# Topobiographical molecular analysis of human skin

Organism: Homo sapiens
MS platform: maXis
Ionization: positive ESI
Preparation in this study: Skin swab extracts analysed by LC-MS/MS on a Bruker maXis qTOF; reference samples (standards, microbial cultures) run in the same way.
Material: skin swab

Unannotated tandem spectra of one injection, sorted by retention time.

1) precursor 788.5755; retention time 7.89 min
mass/charge	Intensity
785.512	26
773.580	27
772.582	68
771.577	100
764.270	26
755.283	25
620.496	27
581.326	25
449.314	89
412.362	26
381.294	26
365.130	94
357.326	26
343.147	44
327.200	28
326.278	31
321.110	28
295.250	26
265.161	31
259.117	26
231.214	23
225.261	30
213.112	25
194.927	28
181.189	23
179.126	30
178.116	25
175.070	25
167.105	26
153.087	25
141.162	26
137.133	27
134.088	27
133.085	46
123.113	25
87.043	23

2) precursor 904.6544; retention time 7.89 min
mass/charge	Intensity
888.649	27
887.665	55
862.425	30
772.471	26
637.483	26
622.176	23
590.422	29
590.108	25
587.377	24
572.430	23
522.365	24
509.930	23
495.361	75
449.312	26
429.266	23
427.342	31
411.365	46
411.333	30
406.330	26
390.232	26
381.216	27
365.122	40
307.251	24
291.204	30
261.944	25
261.028	26
246.015	23
232.200	27
231.191	100
227.133	24
192.115	27
189.128	24
175.138	23
174.157	29
173.150	86
121.099	27

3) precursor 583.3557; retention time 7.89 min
mass/charge	Intensity
579.827	40
569.480	30
567.560	32
565.424	33
563.533	100
563.400	24
562.503	25
503.370	30
497.364	29
472.284	30
411.357	86
407.375	35
401.362	38
362.119	33
339.290	33
337.127	32
315.124	33
309.191	32
299.146	33
285.269	33
284.264	40
268.153	29
267.163	41
265.165	35
262.249	29
250.255	32
239.122	35
235.115	30
221.141	38
219.109	44
188.096	46
179.107	33
141.067	41
139.070	38
139.034	30

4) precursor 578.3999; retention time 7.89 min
mass/charge	Intensity
563.544	10
562.513	26
561.403	13
545.522	8
523.401	9
448.786	8
371.221	12
366.132	12
365.128	27
353.959	8
346.301	10
345.297	43
345.238	7
337.099	12
331.202	8
284.295	7
284.262	20
283.260	100
281.239	8
262.250	14
261.124	18
240.249	10
239.240	7
228.159	8
219.097	8
217.103	48
199.108	7
185.236	8
173.079	15
155.066	21
145.101	8
136.120	10
133.105	7
129.087	8
111.042	16
101.055	8

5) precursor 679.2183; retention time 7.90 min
mass/charge	Intensity
677.440	3
675.532	4
662.512	3
637.383	3
547.251	4
463.498	4
437.245	3
413.372	3
367.146	6
366.138	33
365.228	4
365.134	100
339.114	3
338.105	16
337.103	63
336.214	4
331.087	4
283.257	4
281.229	3
243.092	5
217.194	4
212.152	4
174.994	3
149.060	3
135.075	4
121.103	3

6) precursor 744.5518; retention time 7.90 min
mass/charge	Intensity
742.412	10
737.057	11
729.633	10
729.564	10
728.559	53
727.556	100
684.860	10
505.339	9
503.302	21
415.251	10
397.229	14
366.138	15
357.332	14
338.104	22
337.103	57
314.307	22
313.302	19
309.193	16
269.278	10
268.165	10
267.157	9
266.160	10
265.170	15
223.150	11
221.137	39
205.140	10
201.116	9
178.119	11
177.110	32
175.095	9
161.111	15
135.099	10
134.084	10
133.084	16
117.090	9
97.100	9

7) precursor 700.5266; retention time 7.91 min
mass/charge	Intensity
686.529	6
685.545	13
684.534	73
683.528	100
641.425	7
639.505	9
510.352	6
500.381	6
460.283	13
459.270	23
415.259	9
397.248	10
377.198	6
358.339	7
357.335	25
353.219	8
343.150	8
337.102	10
315.283	6
313.306	15
309.188	9
265.165	8
221.134	13
179.126	6
177.110	19
164.077	5
163.073	29
161.118	6
153.163	6
141.162	5
134.086	14
133.085	27
105.035	8
99.117	8
89.057	6
84.939	5

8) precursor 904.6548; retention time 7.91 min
mass/charge	Intensity
902.628	25
888.667	46
887.678	58
866.605	25
609.422	25
557.404	25
519.211	28
495.421	28
495.359	29
447.182	27
351.264	24
349.254	24
347.281	28
343.132	29
337.101	27
327.216	29
325.191	24
311.910	30
309.232	27
306.738	27
295.198	30
289.236	97
254.199	33
233.168	25
232.199	24
231.193	28
222.142	37
217.177	28
211.970	27
184.098	27
173.151	100
157.010	27
117.089	30
117.072	25
115.111	66
105.066	32

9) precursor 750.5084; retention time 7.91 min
mass/charge	Intensity
748.590	13
747.582	31
746.596	43
736.680	18
729.567	19
706.602	19
697.498	13
593.924	19
443.323	19
437.186	19
425.313	19
423.318	18
407.307	18
389.910	20
385.248	19
365.138	15
347.229	24
338.107	47
337.102	100
319.061	19
313.313	18
291.210	21
269.727	19
269.247	20
251.130	18
202.095	19
173.150	19
163.080	22
156.073	19
141.110	21
123.043	18

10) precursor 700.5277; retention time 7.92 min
mass/charge	Intensity
686.550	3
685.535	15
684.533	40
683.529	100
577.478	3
508.428	4
460.283	7
459.274	7
401.217	3
358.336	4
357.337	20
353.217	4
343.151	6
337.100	4
314.314	4
313.306	12
309.189	11
283.170	6
269.281	10
265.163	7
225.256	6
223.153	4
221.139	10
177.110	21
163.074	17
134.087	4
133.085	21
127.145	4
117.088	3
105.033	5

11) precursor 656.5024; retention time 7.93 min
mass/charge	Intensity
654.609	4
654.447	4
641.506	9
640.510	28
639.504	100
616.205	4
578.832	4
484.219	4
439.351	4
417.258	4
415.254	11
414.400	4
397.245	6
381.240	4
371.241	4
365.138	7
357.334	11
341.007	4
314.311	7
313.310	12
310.184	3
309.287	4
283.178	4
270.276	4
269.289	3
267.157	4
265.161	4
221.135	11
211.134	4
183.113	4
178.114	5
177.110	16
155.180	3
134.085	4
133.085	13
107.085	3

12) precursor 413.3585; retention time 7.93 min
mass/charge	Intensity
411.360	100
411.295	6
397.426	8
396.371	16
395.364	24
369.374	7
359.679	5
287.266	12
283.238	5
273.032	4
245.193	5
238.164	5
231.178	4
223.130	6
217.197	5
201.163	7
195.116	5
187.149	5
187.059	5
185.125	5
183.113	8
179.105	5
159.117	15
149.082	4
147.115	6
135.115	6
131.083	5
129.067	5
115.050	5
111.114	5
111.072	4
109.101	5
105.070	9
99.054	5
95.085	5
91.053	6

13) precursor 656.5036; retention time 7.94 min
mass/charge	Intensity
641.511	12
640.506	40
639.503	100
595.477	3
415.251	12
357.334	10
353.216	3
327.200	4
313.309	17
309.190	7
269.280	4
265.161	8
222.140	4
221.138	11
177.110	20
133.084	21

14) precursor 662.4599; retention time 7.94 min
mass/charge	Intensity
660.574	22
660.530	25
660.447	27
659.540	98
659.352	25
658.539	91
657.481	21
601.439	28
584.481	21
485.259	21
434.348	22
366.128	26
365.131	100
356.230	22
351.193	24
349.240	22
349.173	24
347.177	25
345.236	24
339.192	24
338.105	20
337.101	55
327.220	29
323.169	26
311.286	22
310.276	22
309.275	25
289.234	24
282.217	24
247.158	25
245.012	29
213.121	30
192.970	22
177.101	24
149.065	26
133.080	26

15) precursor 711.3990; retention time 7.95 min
mass/charge	Intensity
690.440	21
677.488	14
581.466	13
581.298	13
546.335	14
525.947	12
500.368	12
455.194	19
435.231	14
427.226	13
407.315	13
401.247	14
397.389	13
382.098	11
367.218	11
366.182	12
366.138	76
365.135	100
349.210	13
346.141	13
339.229	13
337.103	13
326.289	12
301.731	11
239.163	11
237.190	14
227.118	14
221.133	14
218.104	13
209.056	13
208.120	13
204.104	11
203.168	13
174.088	14
133.096	12
105.066	13

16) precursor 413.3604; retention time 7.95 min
mass/charge	Intensity
411.359	100
411.306	9
399.318	6
398.416	5
396.367	5
395.366	13
365.192	5
361.355	5
355.322	6
351.355	5
329.187	8
299.257	7
297.283	5
294.055	5
283.250	5
280.184	5
260.208	6
257.220	6
251.127	6
237.162	6
213.170	7
207.132	5
199.154	8
197.124	6
191.102	6
189.112	7
152.009	6
145.100	11
145.053	6
137.133	6
135.115	6
121.102	6
117.068	9
108.050	5
105.067	6
101.022	6

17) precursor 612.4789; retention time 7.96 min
mass/charge	Intensity
597.482	9
596.480	40
595.476	100
507.428	3
401.361	4
371.225	21
358.343	4
357.333	9
327.197	4
314.311	6
313.308	13
309.187	4
269.279	3
265.162	6
221.137	8
177.111	17
133.084	17

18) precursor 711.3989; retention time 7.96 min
mass/charge	Intensity
698.503	10
697.482	11
691.460	11
668.883	12
578.512	10
561.406	10
527.385	9
500.390	10
499.363	12
442.268	9
425.272	9
408.315	10
385.163	11
371.103	15
369.270	12
367.139	17
366.138	100
365.134	98
363.194	11
358.914	13
353.077	10
337.104	9
315.304	12
299.291	10
289.062	10
284.272	10
283.264	11
263.233	13
221.127	10
195.016	12
155.125	10
155.073	10
154.994	14
153.057	11
136.094	13
91.044	12

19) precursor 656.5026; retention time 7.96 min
mass/charge	Intensity
654.483	11
653.394	8
651.814	10
641.512	11
640.505	27
639.502	100
415.250	27
365.237	24
365.135	9
357.332	13
347.226	17
339.232	9
313.306	15
285.278	8
283.253	8
283.173	8
279.189	9
276.191	8
267.160	9
252.092	10
241.125	8
237.107	10
227.124	11
225.091	9
221.145	9
178.113	10
163.110	10
161.115	11
153.018	8
149.057	10
147.110	9
134.088	11
133.083	23
132.072	8
119.086	9
117.088	16

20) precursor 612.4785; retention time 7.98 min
mass/charge	Intensity
609.398	3
597.481	9
596.481	36
595.475	100
551.455	3
371.227	13
358.338	4
357.333	7
313.306	10
283.172	4
265.162	5
221.135	6
177.111	12
133.084	13
117.093	4

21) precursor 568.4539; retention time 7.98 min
mass/charge	Intensity
553.457	4
552.452	39
551.451	100
507.428	4
357.333	9
328.206	3
327.199	25
314.313	3
313.309	9
221.135	8
177.111	11
177.088	3
133.084	11

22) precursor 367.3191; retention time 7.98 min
mass/charge	Intensity
365.134	100
243.098	4
199.142	4
159.118	4
143.084	4

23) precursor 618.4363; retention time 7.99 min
mass/charge	Intensity
616.427	50
615.497	62
615.441	73
603.406	77
598.490	54
597.488	77
573.473	81
551.464	77
523.293	88
521.175	92
450.806	73
444.354	81
444.048	92
425.375	77
407.363	73
374.233	85
373.266	73
367.229	73
365.141	96
363.247	77
346.019	73
339.712	73
337.101	100
307.160	81
303.118	77
281.236	69
275.135	73
259.251	73
257.245	92
239.132	81
201.113	88
104.066	85

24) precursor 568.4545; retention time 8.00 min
mass/charge	Intensity
553.455	7
552.452	31
551.450	100
507.425	4
357.334	5
327.199	19
313.308	9
265.162	3
221.136	6
177.111	11
133.085	11

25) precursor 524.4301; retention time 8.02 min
mass/charge	Intensity
509.429	5
508.427	24
507.424	100
357.331	5
313.308	8
283.174	17
221.135	3
177.111	9
133.084	13

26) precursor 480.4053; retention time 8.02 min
mass/charge	Intensity
465.405	10
464.399	26
463.398	100
419.367	4
357.334	6
313.307	13
239.147	31
177.109	10
151.095	3
134.089	3
133.084	19

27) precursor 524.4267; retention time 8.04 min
mass/charge	Intensity
522.606	13
522.211	6
521.440	8
521.206	9
509.429	6
508.425	64
507.424	100
495.340	5
480.401	6
463.394	8
365.132	7
357.342	11
344.150	5
343.217	5
315.308	6
313.309	17
313.271	5
286.115	5
285.171	5
283.174	18
269.284	8
265.160	7
261.121	7
247.890	6
225.254	9
225.097	5
223.142	5
222.136	6
189.137	6
177.113	10
169.183	5
163.074	5
135.103	7
133.085	16
131.087	9
117.085	6

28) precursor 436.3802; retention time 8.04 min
mass/charge	Intensity
421.377	7
420.374	28
419.370	100
375.340	3
314.311	4
313.308	9
225.255	6
196.127	4
195.121	37
177.108	15
133.083	20
107.070	5

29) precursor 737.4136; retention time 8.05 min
mass/charge	Intensity
735.486	56
735.336	51
698.473	46
682.381	46
666.818	46
652.154	46
644.500	49
493.366	49
459.266	54
397.327	78
375.374	46
375.340	37
365.138	49
337.099	100
335.763	46
335.180	46
332.151	46
314.028	54
294.178	54
255.160	46
189.079	49
185.122	54
135.046	51

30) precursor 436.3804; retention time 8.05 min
mass/charge	Intensity
421.378	4
420.375	24
419.372	100
313.309	4
195.122	34
177.110	8
151.096	4
133.085	11

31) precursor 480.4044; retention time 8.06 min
mass/charge	Intensity
466.401	4
465.409	8
464.401	32
463.397	100
357.337	5
314.310	4
313.359	4
313.309	9
269.282	5
240.152	10
239.148	30
226.253	4
190.998	3
177.090	15
155.182	3
141.114	3
133.085	21
121.099	5
105.031	7

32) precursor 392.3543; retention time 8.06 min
mass/charge	Intensity
377.348	7
376.348	19
375.345	73
368.224	3
357.334	3
348.200	4
346.037	4
329.317	4
314.307	9
313.306	9
294.792	3
269.280	4
269.068	4
251.051	7
229.205	4
225.249	6
179.091	4
175.012	4
174.985	3
169.196	3
169.023	4
155.179	4
153.098	3
152.099	9
151.095	100
147.112	3
141.166	4
137.128	4
134.086	4
133.084	34
132.999	3
127.146	3
125.135	7
118.094	4
111.118	4
97.101	5

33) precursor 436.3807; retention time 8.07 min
mass/charge	Intensity
421.371	6
420.375	27
419.371	100
391.333	4
375.335	3
313.309	9
250.133	3
225.249	6
223.192	3
196.123	3
195.122	33
187.149	3
183.105	4
177.110	8
135.089	3
133.085	15

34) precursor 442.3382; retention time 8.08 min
mass/charge	Intensity
427.349	100
425.385	54
383.113	100
358.989	79
324.987	83
305.111	100
291.209	88
284.245	83
272.250	79
216.937	79
146.048	92

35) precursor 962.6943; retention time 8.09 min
mass/charge	Intensity
946.707	77
945.710	44
798.796	35
676.541	38
649.477	30
619.546	30
619.487	41
600.397	32
564.392	32
491.337	36
481.389	30
478.901	36
454.342	29
431.279	30
427.292	30
419.136	33
404.803	29
398.976	35
347.263	29
337.106	30
322.112	29
290.242	33
289.239	36
274.222	33
257.130	30
249.203	29
232.198	32
231.195	100
222.883	29
205.097	38
197.149	39
175.136	32
173.150	48
117.068	32
115.108	65
115.076	38

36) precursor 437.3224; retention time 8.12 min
mass/charge	Intensity
435.379	54
435.311	89
421.386	70
419.362	54
416.365	51
402.327	57
391.337	73
389.284	46
381.822	54
381.178	51
378.322	51
290.195	54
281.186	70
263.178	54
256.178	57
255.199	51
252.181	51
233.183	59
224.212	57
216.147	59
215.148	51
213.164	100
211.102	51
210.121	65
205.111	76
195.120	62
175.138	51
173.095	54
172.113	54
156.095	62
155.082	68
119.088	57
93.068	62

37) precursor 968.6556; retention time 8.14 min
mass/charge	Intensity
966.752	85
964.731	100
963.755	73
804.531	50
773.582	63
748.023	65
677.425	50
649.203	53
641.475	50
585.416	85
573.420	58
567.321	55
501.404	50
478.196	58
442.377	48
416.243	55
399.170	48
365.136	55
349.206	50
316.155	55
313.284	53
311.289	48
300.989	48
297.227	53
261.104	60
195.111	55
183.115	53
177.165	58
171.081	58
166.079	70
155.078	48
141.070	63
128.057	53
115.106	48
110.035	50
105.066	50

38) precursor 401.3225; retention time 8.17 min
mass/charge	Intensity
399.309	31
386.256	34
384.332	20
383.335	20
382.353	27
365.320	35
354.247	28
299.172	34
296.289	23
292.272	27
291.269	100
269.182	30
247.242	30
233.223	35
206.186	27
174.103	34
161.125	35
155.172	28
133.101	32
131.087	28
123.118	34
121.101	35
121.062	35
119.084	37
107.085	28
105.062	37
95.085	34

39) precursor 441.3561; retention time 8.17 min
mass/charge	Intensity
439.393	49
439.349	44
438.393	44
409.376	47
407.355	42
407.319	53
405.367	42
341.275	49
313.288	42
305.240	51
284.684	58
282.271	49
245.239	49
225.222	42
215.122	44
213.164	44
189.158	100
185.127	42
183.096	60
173.141	49
157.097	89
155.101	49
155.083	44
149.098	36
147.117	49
137.131	47
133.105	67
122.103	53
119.083	58
117.066	49
107.966	42
107.081	67
103.054	62

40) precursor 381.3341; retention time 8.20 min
mass/charge	Intensity
366.319	36
347.343	33
319.149	36
267.273	45
257.225	41
255.205	42
247.248	33
242.197	50
241.195	50
227.103	31
217.191	33
215.200	33
215.170	36
210.046	36
207.172	34
205.071	33
201.161	37
199.144	33
195.119	31
193.194	37
191.168	33
173.134	39
165.163	37
161.135	33
159.116	45
157.096	36
145.098	83
144.090	39
142.075	34
140.994	31
139.037	31
133.101	64
131.084	42
117.070	36
105.068	100
92.060	39
